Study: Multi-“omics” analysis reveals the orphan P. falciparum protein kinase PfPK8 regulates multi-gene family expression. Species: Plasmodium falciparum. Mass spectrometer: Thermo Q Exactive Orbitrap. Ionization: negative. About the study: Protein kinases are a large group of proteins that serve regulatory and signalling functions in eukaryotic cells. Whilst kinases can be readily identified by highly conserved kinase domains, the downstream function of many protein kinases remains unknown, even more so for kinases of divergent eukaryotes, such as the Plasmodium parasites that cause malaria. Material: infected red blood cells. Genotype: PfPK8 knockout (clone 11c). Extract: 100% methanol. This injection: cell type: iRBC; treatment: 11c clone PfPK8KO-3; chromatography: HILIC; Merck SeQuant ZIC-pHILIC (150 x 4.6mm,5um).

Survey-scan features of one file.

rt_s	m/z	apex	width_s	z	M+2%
461	726.581	6.9e4	14	-	-
461	98.967	6.0e4	10	-	-
461	141.067	5.8e4	9	-	-
461	271.228	5.6e4	31	-	-
461	255.269	5.3e4	7	-	-
461	137.941	5.0e4	17	-	-
461	114.928	4.9e4	10	-	-
462	399.250	4.5e5	59	1	-
462	872.660	1.2e5	12	-	-
462	845.640	1.2e5	13	-	-
462	241.072	1.1e5	19	-	-
462	311.236	1.1e5	41	-	-
462	367.224	9.6e4	24	-	-
462	277.145	9.0e4	38	-	-
462	315.145	8.1e4	12	-	-
462	112.999	7.7e4	10	-	-
462	108.996	6.8e4	7	-	-
462	297.153	6.6e4	24	-	-
462	88.040	6.5e4	95	-	-
462	299.150	6.0e4	17	-	-
462	819.626	5.6e4	14	-	-
462	97.077	5.6e4	23	-	-
462	170.131	5.6e4	8	-	-
462	107.996	5.3e4	37	-	-
462	285.134	4.8e4	25	-	-
462	859.658	4.7e4	16	-	-
463	791.594	3.2e5	10	1	-
463	171.139	3.2e5	59	-	-
463	793.610	1.4e5	9	-	-
463	211.145	1.3e5	18	-	-
463	848.663	1.0e5	12	-	-
463	475.307	1.0e5	5	-	-
463	112.972	8.1e4	6	-	-
463	301.130	6.5e4	10	-	-
463	502.327	5.8e4	5	-	-
463	277.132	5.6e4	6	-	-
463	115.004	5.5e4	23	-	-
463	195.150	4.9e4	6	-	-
463	142.051	4.5e4	23	-	-
464	749.545	2.4e5	8	1	-
464	257.139	1.7e5	9	-	-
464	135.945	1.4e5	37	-	-
464	310.202	1.3e5	8	-	-
464	155.108	1.3e5	11	-	-
464	421.211	1.2e5	8	-	-
464	213.186	1.1e5	40	-	-
464	149.061	1.1e5	10	-	-
464	182.989	1.0e5	23	-	-
464	747.568	9.1e4	10	-	-
464	153.092	8.3e4	13	-	-
464	185.155	7.0e4	46	-	-
464	269.212	7.0e4	32	-	-
464	642.486	6.8e4	7	-	-
464	269.103	6.8e4	10	-	-
464	201.150	6.0e4	7	-	-
464	163.076	5.3e4	9	-	-
464	461.249	5.1e4	8	-	-
464	165.030	5.0e4	25	-	-
464	173.082	4.3e5	10	1	-
464	212.075	2.5e5	336	-	-
464	761.546	2.5e5	7	1	-
464	616.468	1.6e5	9	-	-
464	185.119	1.5e5	12	-	-
464	197.082	1.5e5	7	-	-
464	448.230	1.3e5	6	-	-
464	100.040	1.2e5	22	-	-
464	312.229	1.1e5	5	-	-
464	313.238	1.1e5	7	-	-
464	113.072	1.0e5	6	-	-
464	259.118	9.5e4	15	-	-
464	245.139	8.9e4	4	-	-
464	140.072	8.4e4	7	-	-
464	110.025	7.9e4	13	-	-
464	203.869	7.7e4	18	-	-
464	136.999	7.2e4	36	-	-
464	327.253	6.9e4	7	-	-
464	215.056	6.7e4	7	-	-
464	329.160	6.4e4	17	-	-
464	223.145	5.7e4	7	-	-
464	164.021	5.5e4	10	-	-
464	327.181	4.9e4	20	-	-
464	287.223	4.8e4	6	-	-
464	737.542	4.7e4	4	-	-
465	735.529	2.5e5	7	-	-
465	127.051	2.4e5	13	-	-
465	227.129	2.0e5	10	-	-
465	155.071	1.9e5	19	-	-
465	183.103	1.7e5	8	-	-
465	225.114	1.5e5	6	-	-
465	777.576	1.4e5	11	-	-
465	228.160	1.4e5	7	-	-
465	163.123	1.2e5	5	-	-
465	236.105	1.1e5	42	-	-
465	141.092	1.1e5	11	-	-
465	243.124	1.1e5	20	-	-
465	273.134	1.0e5	15	-	-
465	167.071	8.8e4	11	-	-
465	135.045	8.5e4	7	-	-
465	101.024	7.8e4	8	-	-
465	239.092	7.6e4	18	-	-
